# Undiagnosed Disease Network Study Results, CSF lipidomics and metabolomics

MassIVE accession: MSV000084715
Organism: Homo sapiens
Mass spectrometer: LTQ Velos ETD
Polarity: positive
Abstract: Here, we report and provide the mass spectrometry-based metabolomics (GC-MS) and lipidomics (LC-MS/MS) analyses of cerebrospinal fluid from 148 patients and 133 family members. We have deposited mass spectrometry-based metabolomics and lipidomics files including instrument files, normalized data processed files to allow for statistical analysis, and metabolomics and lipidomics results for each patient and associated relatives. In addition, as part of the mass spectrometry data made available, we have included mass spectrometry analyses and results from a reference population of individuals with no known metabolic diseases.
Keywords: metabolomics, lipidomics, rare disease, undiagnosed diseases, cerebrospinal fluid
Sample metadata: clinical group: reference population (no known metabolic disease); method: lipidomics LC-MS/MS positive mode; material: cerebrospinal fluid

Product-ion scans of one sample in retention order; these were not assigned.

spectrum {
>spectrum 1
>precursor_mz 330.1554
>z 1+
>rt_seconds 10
169.1909|8
183.0986|3
186.2226|15
187.1779|3
207.1263|10
244.9646|3
253.1771|11
255.2370|4
256.2446|7
266.2559|3
267.1906|8
271.1410|7
272.1941|6
284.2398|5
294.1411|4
295.0936|19
312.2570|23
313.1602|100
}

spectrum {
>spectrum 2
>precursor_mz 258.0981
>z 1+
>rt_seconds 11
168.0998|4
180.1081|4
199.1645|5
212.2224|10
213.1431|6
214.0934|7
223.1691|17
240.1239|24
241.1014|100
}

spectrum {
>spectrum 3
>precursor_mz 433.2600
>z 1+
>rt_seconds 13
141.1258|16
275.1470|19
289.1753|29
301.2359|18
313.1071|20
320.9277|31
322.9729|15
334.9431|14
345.1328|32
348.9430|16
373.0122|38
375.1408|27
387.1800|12
389.0491|24
397.2616|13
398.2801|20
415.1636|100
416.2488|84
}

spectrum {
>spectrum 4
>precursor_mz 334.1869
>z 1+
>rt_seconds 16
97.0043|37
99.0950|19
101.1026|36
109.0892|20
113.1065|22
115.0572|24
123.0620|13
131.1280|15
141.1086|14
149.1435|20
157.1407|16
167.1065|25
169.0374|28
171.1415|46
271.2430|11
299.0998|23
316.2406|30
317.1452|100
}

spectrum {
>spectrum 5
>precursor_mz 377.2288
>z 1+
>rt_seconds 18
97.0649|71
99.0439|100
113.0609|55
123.0810|49
125.0495|41
142.0985|46
185.8129|33
197.0913|36
289.7527|35
341.7172|38
360.1139|72
360.2173|40
}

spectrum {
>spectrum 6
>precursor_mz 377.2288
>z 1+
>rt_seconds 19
97.0376|21
99.0383|28
109.0627|8
112.9534|19
115.1183|12
123.1068|13
127.1637|8
139.0479|9
141.0799|16
292.8242|10
315.0278|12
318.1209|14
333.9481|18
336.1999|9
342.2101|12
343.1438|19
360.2404|77
361.1209|100
}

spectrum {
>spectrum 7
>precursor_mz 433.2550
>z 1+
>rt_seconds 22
210.9579|10
275.1245|17
289.1732|24
318.9823|13
321.0403|46
322.8783|31
329.1303|11
335.2005|18
345.1069|29
357.1797|10
371.1179|10
372.9723|33
375.0291|28
387.3023|12
389.1440|28
397.1753|13
415.1903|100
416.2712|74
}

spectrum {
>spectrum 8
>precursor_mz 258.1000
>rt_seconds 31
183.1626|3
186.0863|3
195.0488|3
197.9487|6
212.1774|4
213.0834|11
214.9424|5
223.1788|8
227.9951|4
239.9836|18
241.1287|100
241.8481|3
}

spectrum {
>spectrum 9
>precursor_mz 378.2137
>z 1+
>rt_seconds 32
97.0651|77
99.0442|100
113.9337|40
115.0765|65
128.9542|60
205.0676|44
241.7257|44
249.9124|47
303.1571|52
330.7686|52
360.1127|93
}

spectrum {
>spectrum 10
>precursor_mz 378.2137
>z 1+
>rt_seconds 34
97.1205|36
113.1031|64
115.0300|36
123.1108|20
141.0694|20
157.1654|20
248.2460|23
293.1403|26
315.0068|15
318.1471|22
319.0584|21
320.1866|43
336.3970|19
342.3540|16
343.2211|15
360.2346|90
361.2252|100
366.1908|15
}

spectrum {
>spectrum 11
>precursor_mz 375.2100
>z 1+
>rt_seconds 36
187.1083|7
213.1994|7
243.0539|8
255.1283|17
277.0342|11
287.1125|14
291.0537|15
301.0751|11
313.0073|14
315.1271|26
317.0811|16
319.1622|32
329.3059|14
331.1556|22
339.2475|11
340.2837|11
357.1108|100
358.1897|69
}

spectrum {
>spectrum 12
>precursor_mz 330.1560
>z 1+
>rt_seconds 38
169.1433|4
186.0055|9
207.1853|12
225.2631|4
244.9794|5
252.1741|4
253.1758|19
254.9724|4
256.1536|7
267.2126|8
270.2812|8
272.1659|10
273.1112|4
285.2688|6
295.1519|15
312.1967|38
313.1095|100
313.7729|3
}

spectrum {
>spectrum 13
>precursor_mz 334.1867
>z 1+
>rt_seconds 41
97.0780|39
99.0735|23
101.0711|47
109.0177|17
113.1031|35
115.1040|23
123.0409|19
131.0586|9
149.1479|23
157.1922|20
167.0984|25
169.2010|35
171.1068|44
204.0161|9
257.2325|19
299.0185|25
316.1094|27
317.1826|100
}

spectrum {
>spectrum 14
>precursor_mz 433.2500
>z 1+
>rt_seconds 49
141.1138|19
209.0844|16
275.1121|13
289.1703|14
320.9258|41
322.9614|30
335.0983|20
345.2112|25
356.2924|11
373.0584|41
375.0466|29
389.0979|22
392.2016|13
397.2169|23
398.1651|15
415.2049|100
416.2798|95
417.0448|10
}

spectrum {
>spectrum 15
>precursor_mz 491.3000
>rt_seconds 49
91.0312|43
163.1477|53
164.9197|69
168.0717|49
181.0852|63
261.8731|41
263.0031|52
371.1675|90
435.1250|100
461.2664|48
}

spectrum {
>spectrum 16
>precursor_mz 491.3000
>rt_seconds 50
137.0609|10
325.0777|9
329.1350|10
361.2636|10
371.2449|13
393.0739|12
403.2550|27
404.6566|12
429.0809|12
431.1212|45
433.1837|44
435.2233|11
445.1644|10
447.1809|24
455.2980|11
456.3000|24
473.1066|100
474.2399|54
}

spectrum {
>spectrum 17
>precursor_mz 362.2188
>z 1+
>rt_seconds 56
99.1100|16
101.0922|11
111.1266|8
113.1092|8
115.1029|8
123.1523|10
127.0207|7
141.1114|6
157.1634|12
277.0648|5
285.2734|6
302.1775|18
303.1964|5
305.2062|8
320.9875|6
327.2318|17
344.3122|24
345.1886|100
}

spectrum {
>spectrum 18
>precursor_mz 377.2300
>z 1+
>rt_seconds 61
157.1892|8
195.1660|12
209.1374|10
247.2567|11
265.1044|8
275.2148|11
315.2091|28
317.1125|36
319.2052|21
331.3120|17
333.1693|21
335.3126|9
341.2654|20
342.2929|13
347.3112|8
349.3200|10
359.2045|100
360.2191|34
}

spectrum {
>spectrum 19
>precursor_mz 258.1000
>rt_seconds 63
212.1017|3
213.1534|6
216.0462|5
223.2520|9
240.1821|26
241.1709|100
}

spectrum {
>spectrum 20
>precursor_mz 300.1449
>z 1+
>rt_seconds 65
210.0795|4
212.2720|3
241.0958|10
242.1567|5
254.1898|7
255.2587|7
258.8452|5
264.1889|11
265.0711|5
280.0030|3
282.1988|58
283.1043|100
}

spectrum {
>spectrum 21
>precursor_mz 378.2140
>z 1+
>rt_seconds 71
97.0586|28
113.0917|20
115.1242|15
123.1236|25
124.9540|15
127.0747|12
141.1756|21
157.1261|23
293.1308|16
318.1015|28
328.0104|12
332.3134|13
334.1505|14
342.1906|26
343.2474|30
360.1893|100
361.1738|73
363.0197|18
}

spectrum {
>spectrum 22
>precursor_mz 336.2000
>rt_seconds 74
99.0672|8
101.1193|16
115.1132|19
123.0738|23
150.1393|8
155.0997|11
169.1716|14
243.1384|7
251.1713|8
261.1414|12
276.0143|16
277.0483|11
278.2804|12
292.1271|7
293.1930|13
301.1809|34
318.2507|89
319.1282|100
}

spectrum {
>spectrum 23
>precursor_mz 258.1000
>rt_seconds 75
155.1036|4
198.1631|3
199.1809|5
212.2475|5
213.0698|8
223.2035|6
240.2391|21
241.1149|100
}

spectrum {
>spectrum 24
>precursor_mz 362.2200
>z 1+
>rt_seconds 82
97.0920|10
99.0698|9
113.0316|11
123.1475|9
137.1345|5
157.0420|15
193.2082|5
232.0717|4
275.1964|5
285.2197|5
295.2234|6
302.1145|11
303.0311|9
317.2447|5
319.1663|7
327.0849|17
344.3721|25
345.2341|100
}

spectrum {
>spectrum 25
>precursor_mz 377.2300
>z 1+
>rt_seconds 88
209.1659|10
219.0957|7
247.1404|7
273.1890|9
279.2010|9
291.1690|7
315.1612|11
317.0208|50
317.9532|7
319.1494|17
331.2579|8
333.1534|13
335.1644|13
341.2418|8
342.2057|14
349.2369|18
359.1797|100
360.0790|30
}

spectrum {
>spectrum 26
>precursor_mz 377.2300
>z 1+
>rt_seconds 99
123.1108|8
163.0634|6
272.8897|8
275.1547|6
289.2408|9
299.2944|6
303.2707|10
313.1884|8
316.9839|40
318.1298|8
319.1036|15
330.7845|6
333.2116|15
335.1016|7
341.2442|12
342.1211|7
359.0916|100
360.2098|33
}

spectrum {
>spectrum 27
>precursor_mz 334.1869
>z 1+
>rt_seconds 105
97.0745|33
99.0475|18
101.1128|40
111.1430|13
113.1027|31
115.1458|24
123.1282|21
131.0757|12
149.1308|22
157.0706|12
167.1373|13
169.0622|21
171.0868|33
271.1990|10
274.1774|11
299.2135|18
316.2481|27
317.1390|100
}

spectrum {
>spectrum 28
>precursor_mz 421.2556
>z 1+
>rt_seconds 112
94.9908|47
123.0807|100
131.0433|54
132.9886|65
178.8244|64
222.8237|50
239.0903|47
254.2442|48
272.1440|52
300.3148|56
303.1364|56
308.8440|59
333.2406|56
361.1613|59
385.0495|50
385.0841|50
403.2153|75
}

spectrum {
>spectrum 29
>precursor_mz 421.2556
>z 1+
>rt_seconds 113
123.1635|9
235.1487|7
275.1684|7
301.1459|9
305.1989|10
307.0559|7
321.1582|12
322.9812|14
333.2542|21
359.1170|11
361.2362|34
363.0381|18
375.2509|16
377.2024|16
385.1407|17
386.0901|7
403.1811|100
404.2607|34
}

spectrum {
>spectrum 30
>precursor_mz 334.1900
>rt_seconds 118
97.0658|36
99.0874|31
101.0738|51
109.1254|28
111.0749|19
113.0811|28
115.0223|39
131.1409|18
141.1080|17
149.1444|28
167.1224|28
169.1606|22
171.1404|37
257.1802|19
299.1768|35
316.2238|41
317.1166|100
334.1941|39
}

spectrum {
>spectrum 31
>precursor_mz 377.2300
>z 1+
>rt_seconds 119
158.0935|5
187.0926|6
193.1477|6
233.2732|5
277.1287|10
289.1584|9
292.2936|5
303.2260|7
317.0075|39
319.2058|19
333.2060|10
335.3308|8
341.2428|15
342.2128|10
345.3342|5
349.2300|8
359.2262|100
360.2011|32
}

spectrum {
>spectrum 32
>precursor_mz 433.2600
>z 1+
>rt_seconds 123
127.0837|10
274.8809|28
289.1380|23
317.1926|11
319.0266|10
320.9736|30
322.8725|31
345.1092|17
351.1269|9
357.1598|11
371.1648|9
373.0147|44
375.1435|31
389.0983|12
397.0894|18
398.2033|15
415.1364|100
416.2380|76
}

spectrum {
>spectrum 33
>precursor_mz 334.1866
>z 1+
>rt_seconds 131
97.1005|6
99.0061|3
109.0360|3
113.0661|4
115.1571|4
157.1216|3
167.0761|5
169.1686|5
171.0607|7
272.7412|4
273.9276|4
299.1993|4
310.8728|12
316.2481|7
317.1276|17
325.2924|100
326.2404|4
}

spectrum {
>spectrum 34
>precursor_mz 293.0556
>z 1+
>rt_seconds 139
196.9983|38
215.0145|98
242.9874|14
260.9671|100
274.9844|69
}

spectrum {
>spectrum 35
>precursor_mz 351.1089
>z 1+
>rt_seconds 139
134.0195|10
163.0700|17
171.0203|27
172.1633|13
210.1042|100
211.1614|50
218.2161|21
292.2063|12
293.1602|24
303.2693|13
304.3089|23
305.3063|16
308.2397|27
331.3505|38
332.3614|66
333.2419|75
334.1808|9
342.0939|11
}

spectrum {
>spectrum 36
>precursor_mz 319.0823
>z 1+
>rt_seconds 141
133.0921|15
154.1570|12
157.1116|11
169.1414|7
199.0555|8
222.2356|10
239.1673|11
258.2745|8
259.2107|10
271.3002|22
272.2896|27
273.2348|28
283.2650|9
299.2238|22
300.2774|34
301.1815|100
302.1098|56
310.3183|9
}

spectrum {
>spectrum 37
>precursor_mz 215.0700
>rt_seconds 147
71.0379|6
83.0870|20
97.0446|12
101.0734|25
119.0400|100
154.1162|8
164.9993|10
183.1926|4
197.1733|14
}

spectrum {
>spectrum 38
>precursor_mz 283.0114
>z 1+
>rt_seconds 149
89.1239|58
133.1671|51
140.0778|24
150.1990|5
153.1612|3
166.1402|76
177.0708|100
195.1898|19
208.1875|4
215.2318|6
219.1121|7
221.2773|16
223.1052|7
239.2887|16
251.0875|3
265.1926|14
}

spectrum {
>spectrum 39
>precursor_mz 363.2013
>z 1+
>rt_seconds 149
103.9521|26
140.0620|27
193.0950|100
209.8535|30
215.0772|90
221.1973|25
235.0384|23
305.9872|26
328.6664|27
}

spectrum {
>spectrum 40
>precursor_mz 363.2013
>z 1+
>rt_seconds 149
193.0487|100
215.0745|6
281.1772|4
303.2017|4
345.3556|5
}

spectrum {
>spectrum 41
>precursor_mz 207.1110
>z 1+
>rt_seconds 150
107.1133|35
113.1472|36
132.1047|21
143.1449|30
164.2106|78
175.0741|6
189.2107|100
190.2136|9
}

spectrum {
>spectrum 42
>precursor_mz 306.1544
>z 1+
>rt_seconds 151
136.0390|98
193.1043|100
}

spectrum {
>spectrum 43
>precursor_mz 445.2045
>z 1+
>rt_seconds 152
215.0634|3
253.1779|4
255.1174|3
275.1127|20
276.1318|5
313.1649|5
363.0460|20
364.1190|5
385.0939|17
428.2651|13
429.0865|7
436.8021|100
}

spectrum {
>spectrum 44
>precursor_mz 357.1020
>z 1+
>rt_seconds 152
104.9919|3
164.9202|6
193.0952|100
215.0774|31
275.0722|4
282.1425|6
301.0208|5
}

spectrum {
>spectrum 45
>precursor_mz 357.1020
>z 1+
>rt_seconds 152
187.0114|4
193.0672|100
275.0917|4
297.0552|21
300.9438|5
348.7714|7
}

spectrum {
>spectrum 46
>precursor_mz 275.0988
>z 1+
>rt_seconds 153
110.0652|4
117.0104|6
125.0579|5
128.9535|4
140.0689|6
147.0214|4
190.0868|100
193.0953|22
215.0773|14
231.0840|6
243.0167|3
}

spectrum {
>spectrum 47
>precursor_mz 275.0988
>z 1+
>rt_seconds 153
190.1422|19
193.0482|100
215.0264|14
242.9755|9
257.1115|5
}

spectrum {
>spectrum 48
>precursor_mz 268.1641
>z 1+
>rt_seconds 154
98.0576|31
104.9923|20
193.0951|61
193.1316|96
204.0832|5
209.0604|49
227.0711|17
236.1375|5
268.1640|100
}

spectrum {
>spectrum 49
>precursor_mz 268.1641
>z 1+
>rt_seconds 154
98.0777|17
186.9606|100
193.0569|92
209.1306|4
251.1465|8
}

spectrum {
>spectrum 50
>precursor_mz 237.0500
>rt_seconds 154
103.0784|4
116.0840|10
118.9884|22
139.0363|3
149.0359|5
151.1646|5
160.2020|3
176.2167|3
177.1189|8
179.1555|12
180.1151|4
191.1157|8
195.1726|6
205.0453|100
209.1590|11
219.1285|66
219.9604|7
}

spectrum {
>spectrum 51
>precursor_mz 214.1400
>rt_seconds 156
101.1369|4
135.9939|6
150.1351|52
165.0903|13
172.1454|4
182.1559|10
195.0197|10
196.2254|100
197.0043|22
}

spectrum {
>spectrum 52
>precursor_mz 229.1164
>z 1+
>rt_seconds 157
138.0721|2
145.0410|3
147.0055|5
154.0310|37
155.1978|4
165.0724|28
169.1307|15
180.0146|3
181.1367|20
185.1318|2
186.1858|17
193.1471|6
197.1138|39
199.0994|4
201.1541|5
211.1342|31
212.1481|7
229.1189|100
}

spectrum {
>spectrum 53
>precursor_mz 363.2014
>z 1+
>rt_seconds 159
193.1682|100
199.2375|5
215.0496|26
281.2463|4
297.1633|3
}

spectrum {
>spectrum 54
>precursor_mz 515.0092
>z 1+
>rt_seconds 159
104.9924|34
186.9959|100
268.9994|49
}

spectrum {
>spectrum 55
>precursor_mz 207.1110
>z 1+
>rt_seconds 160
59.0881|3
121.1591|18
131.0481|7
147.1108|3
151.1925|6
161.1982|10
163.1897|8
165.1527|12
174.1240|12
175.2275|4
189.1567|100
190.2156|13
}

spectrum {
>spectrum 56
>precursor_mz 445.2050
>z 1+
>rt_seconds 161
181.1156|7
183.1217|6
195.1979|5
215.1581|9
253.1391|5
275.1757|37
276.0989|8
281.1010|6
297.1131|17
363.0863|100
364.1534|17
379.2125|6
385.2401|31
409.3022|9
417.3322|8
427.3446|7
429.2407|11
437.0093|13
}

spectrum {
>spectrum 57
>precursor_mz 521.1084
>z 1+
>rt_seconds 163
102.9017|5
104.9923|36
112.9620|6
158.1505|5
186.9958|100
193.0938|7
215.0772|28
227.8811|5
268.1248|5
268.9992|30
273.9156|5
274.9117|10
357.0150|5
357.1485|10
422.1451|6
424.2345|5
435.9856|7
489.2428|7
}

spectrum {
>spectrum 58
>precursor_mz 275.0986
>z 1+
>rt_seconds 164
95.0537|11
125.0575|33
159.9960|12
193.0953|100
203.1693|9
241.1151|10
259.2089|10
}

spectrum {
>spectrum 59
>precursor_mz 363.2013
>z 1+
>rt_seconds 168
193.0933|100
214.9974|23
281.1765|10
297.2183|6
309.2386|4
345.1845|6
}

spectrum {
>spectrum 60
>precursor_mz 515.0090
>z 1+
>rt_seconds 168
104.9924|32
186.9960|100
268.9994|48
}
